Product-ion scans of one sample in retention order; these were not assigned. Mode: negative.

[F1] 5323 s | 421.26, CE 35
Mass	Relative
406.06	12
404.99	8
404.13	4
403.44	48
402.72	31
388.51	4
385.03	14
377.93	12
377.13	44
374.85	62
373.57	18
367.50	7
359.38	6
357.29	100
355.45	4
353.58	17
351.40	9
341.41	27
339.25	52
333.16	5
325.35	53
323.20	9
321.19	38
315.42	4
291.35	12
285.59	10
277.54	8
267.40	10
264.03	3
255.41	4
241.03	39
221.35	5
209.40	4
201.15	6
180.89	13
143.69	6

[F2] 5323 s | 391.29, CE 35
Mass	Relative
375.37	3
374.50	6
373.29	43
347.21	3
345.23	100
337.24	7
327.37	18

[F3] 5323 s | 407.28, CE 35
Mass	Relative
389.37	100
343.31	9

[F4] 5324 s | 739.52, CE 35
Mass	Relative
737.24	5
724.23	5
721.35	24
707.28	5
703.99	3
701.60	4
695.25	10
677.54	6
674.88	9
666.22	6
663.66	4
631.18	4
477.64	9
476.35	6
469.40	4
459.44	6
306.29	4
293.25	6
280.32	64
279.29	100

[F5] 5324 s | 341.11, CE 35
Mass	Relative
325.33	20
324.45	9
323.28	100
322.31	25
313.48	4
309.47	8
297.24	40
296.36	8
295.36	15
293.63	4
255.97	5
255.21	4
238.80	4
211.13	5
209.29	3
199.20	10
178.90	59
160.88	8
142.89	10
118.91	16
112.92	9

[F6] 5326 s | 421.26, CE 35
Mass	Relative
417.65	5
404.99	18
403.46	63
402.85	16
385.27	5
380.63	7
379.46	5
377.49	85
375.05	100
367.04	5
363.22	6
357.30	63
352.97	6
345.42	10
344.26	5
341.19	14
339.33	54
337.91	8
337.00	7
336.04	13
325.19	32
323.21	5
321.36	14
317.21	6
295.18	4
283.40	7
277.28	18
274.38	8
267.25	8
263.00	10
259.31	4
241.17	15
211.26	5
197.14	8
191.21	5
127.88	4

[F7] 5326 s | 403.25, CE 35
Mass	Relative
397.35	8
388.34	4
387.41	39
385.49	100
384.69	17
381.40	8
371.38	3
367.26	7
361.77	5
359.49	20
357.21	53
355.28	7
341.43	4
339.32	40
331.07	3
327.26	5
321.18	7
317.29	7
307.46	7
305.43	3
291.34	5
276.37	10
275.08	6
253.27	3
205.04	5
182.91	4

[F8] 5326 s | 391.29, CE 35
Mass	Relative
375.39	10
373.24	71
363.50	5
347.30	8
346.08	4
345.18	100
337.27	7
327.41	39
299.10	3
250.96	3

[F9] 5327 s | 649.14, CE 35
Mass	Relative
631.42	19
630.35	21
622.50	4
617.16	10
612.70	3
605.29	100
594.66	10
588.21	5
587.41	8
586.44	10
537.47	5
520.55	13
503.35	6
485.94	7
451.17	5
438.18	5
429.28	4
401.44	3
379.07	3
339.26	9
327.06	3
312.95	4
230.32	3

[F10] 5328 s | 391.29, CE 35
Mass	Relative
375.48	6
374.70	4
373.37	65
362.91	8
345.33	100
344.61	10
337.15	7
327.35	19
322.26	4
295.47	3
237.31	3

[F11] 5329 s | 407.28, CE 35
Mass	Relative
389.38	100
343.34	7

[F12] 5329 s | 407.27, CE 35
Mass	Relative
389.36	100
343.45	6

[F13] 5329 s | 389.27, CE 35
Mass	Relative
373.31	16
372.34	16
371.32	100
343.25	4

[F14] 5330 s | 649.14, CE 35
Mass	Relative
631.42	16
630.77	23
605.23	100
602.87	12
602.10	5
594.62	5
591.66	4
584.55	9
572.57	6
568.68	4
567.21	5
561.63	7
560.48	3
540.57	8
526.97	3
493.25	6
490.39	3
489.66	5
475.30	4
449.30	7
442.41	5
441.52	4
433.29	5
430.64	4
348.34	3
318.44	4
283.58	4

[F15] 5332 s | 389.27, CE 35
Mass	Relative
373.39	14
372.25	11
371.30	100
343.29	6

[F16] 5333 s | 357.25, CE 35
Mass	Relative
341.28	18
339.34	100
323.27	7
315.21	7
313.24	15
311.06	8
299.25	6
297.23	5
285.32	3
271.37	6
255.25	5
229.22	8
215.18	6
201.13	5
187.00	4
173.00	3

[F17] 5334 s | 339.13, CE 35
Mass	Relative
323.36	23
321.28	59
311.31	4
295.26	17
293.36	5
285.13	6
277.69	4
271.22	5
245.44	4
231.22	3
207.09	100
183.05	9

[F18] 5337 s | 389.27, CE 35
Mass	Relative
373.26	15
372.31	12
371.28	100
343.26	6

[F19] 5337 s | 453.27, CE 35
Mass	Relative
436.01	4
408.41	100
407.44	4

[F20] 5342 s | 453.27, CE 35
Mass	Relative
435.08	5
407.35	100

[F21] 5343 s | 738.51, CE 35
Mass	Relative
691.94	4
476.29	19
279.36	100

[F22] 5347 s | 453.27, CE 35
Mass	Relative
435.08	6
407.36	100

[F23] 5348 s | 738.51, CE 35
Mass	Relative
720.65	4
476.32	19
279.37	100

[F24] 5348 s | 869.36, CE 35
Mass	Relative
855.69	26
851.57	64
850.58	100
846.58	14
842.18	15
840.28	36
836.91	68
834.40	22
832.76	32
825.47	82
822.71	45
806.21	20
800.33	38
797.67	24
790.40	13
783.39	12
752.25	14
751.01	13
736.47	16
733.72	14
731.44	16
709.57	21
694.33	24
675.32	23
653.77	43
625.67	21
597.35	41
593.13	61
581.42	25
570.47	37
565.38	26
491.49	38
342.43	28
339.38	22
307.59	13
286.53	22

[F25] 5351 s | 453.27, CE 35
Mass	Relative
435.14	6
407.35	100

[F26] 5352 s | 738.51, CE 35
Mass	Relative
720.01	4
476.34	12
279.32	100

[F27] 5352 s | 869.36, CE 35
Mass	Relative
869.35	66
851.73	36
850.72	70
846.91	10
845.98	26
831.93	15
824.89	39
823.14	29
822.15	100
818.85	16
801.01	81
785.43	21
776.68	13
775.27	18
770.49	27
765.37	13
758.74	9
719.70	7
716.77	17
640.25	19
618.85	9
614.34	21
605.22	11
599.17	12
597.79	39
595.20	16
583.36	10
569.44	8
554.78	16
538.35	29
524.40	21
485.19	7
479.31	16
470.71	11
424.86	51
417.05	33

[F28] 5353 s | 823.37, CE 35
Mass	Relative
805.74	8
691.56	43
673.48	5
643.63	3
585.39	13
567.20	12
563.34	27
545.08	14
397.10	6
311.18	5
269.14	100

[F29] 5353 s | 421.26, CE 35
Mass	Relative
413.09	6
406.21	14
403.28	76
393.63	8
385.34	13
377.36	100
376.41	15
375.63	15
374.91	43
365.22	12
360.99	11
359.98	7
359.20	17
357.22	60
353.09	6
343.50	6
339.21	57
334.62	10
333.21	8
325.49	47
323.38	18
312.62	7
293.23	8
273.25	5
271.35	10
255.07	9
253.26	14
249.17	28
241.13	20
239.60	6
238.83	6
229.19	9
211.02	21
209.03	22
197.11	23
195.12	6

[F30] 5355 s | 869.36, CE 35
Mass	Relative
869.37	37
861.53	32
854.09	10
852.78	16
851.54	100
850.48	85
837.46	5
826.26	10
822.95	92
806.28	8
797.73	30
791.68	19
773.52	38
760.04	23
744.29	10
726.72	37
721.25	10
706.93	6
689.95	23
676.88	14
623.88	23
597.34	34
572.86	8
557.43	15
546.55	12
538.51	10
537.03	10
496.44	33
495.37	73
493.66	9
492.30	19
467.37	7
463.51	8
398.36	28
343.84	12
342.41	30

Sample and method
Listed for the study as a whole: Petroselinum crispum, blank sample
Mass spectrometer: LTQ-FT (Thermo Fisher Scientific)
Sample: treatment: cultivation shelf grown; cultivar: Paramount; organism: Petroselinum crispum
Dataset: LC-MS analysis of parsley
Accession: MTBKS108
